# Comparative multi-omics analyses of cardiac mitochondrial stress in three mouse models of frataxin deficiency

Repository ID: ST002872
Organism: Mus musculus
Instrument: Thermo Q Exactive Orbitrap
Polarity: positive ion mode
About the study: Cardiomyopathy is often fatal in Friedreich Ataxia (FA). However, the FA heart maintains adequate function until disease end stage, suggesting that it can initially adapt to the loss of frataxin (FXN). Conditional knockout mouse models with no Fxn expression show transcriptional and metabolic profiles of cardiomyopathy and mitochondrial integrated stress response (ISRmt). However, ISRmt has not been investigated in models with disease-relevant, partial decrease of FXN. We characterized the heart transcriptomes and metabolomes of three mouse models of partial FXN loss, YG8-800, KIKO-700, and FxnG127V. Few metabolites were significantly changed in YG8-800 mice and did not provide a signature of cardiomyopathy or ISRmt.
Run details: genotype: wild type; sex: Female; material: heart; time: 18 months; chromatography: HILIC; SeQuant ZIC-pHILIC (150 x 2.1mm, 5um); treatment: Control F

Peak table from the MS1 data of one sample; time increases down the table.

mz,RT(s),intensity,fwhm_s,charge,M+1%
307.110,587,1.2e5,5,-,-
165.066,587,6.5e4,42,-,-
178.123,587,6.2e4,30,-,-
293.196,587,6.1e4,40,-,-
241.129,588,3.4e5,12,-,-
542.231,588,3.0e5,7,-,-
515.213,588,2.6e5,8,-,-
139.123,588,1.6e5,57,-,-
169.079,588,1.3e5,60,-,-
834.238,588,8.0e4,39,-,-
108.081,588,7.2e4,47,-,-
342.120,588,6.7e4,6,-,-
277.201,588,6.4e4,40,-,-
83.062,588,6.1e4,12,-,-
184.073,589,3.1e5,11,-,-
563.232,589,2.2e5,5,-,-
79.029,589,1.8e5,14,-,-
694.301,589,1.0e5,8,-,-
810.405,589,9.6e4,13,-,-
177.074,590,1.6e5,9,-,-
863.948,590,1.4e5,14,-,-
155.062,590,1.4e5,6,-,-
151.087,590,1.3e5,30,-,-
286.131,590,9.8e4,12,-,-
191.128,590,9.4e4,10,-,-
164.143,590,8.8e4,46,-,-
149.071,592,1.6e5,63,-,-
806.397,592,1.3e5,7,-,-
259.107,592,1.0e5,16,-,-
782.388,592,6.4e4,8,-,-
213.160,593,1.7e5,63,-,-
163.075,593,1.6e5,44,-,-
685.203,593,1.5e5,24,-,-
214.067,593,1.3e5,11,-,-
87.055,594,1.8e5,13,-,-
112.039,594,1.5e5,8,-,-
918.994,595,3.3e5,14,-,-
170.033,595,3.2e5,19,-,-
255.094,595,2.4e5,18,-,-
361.114,595,2.0e5,6,-,-
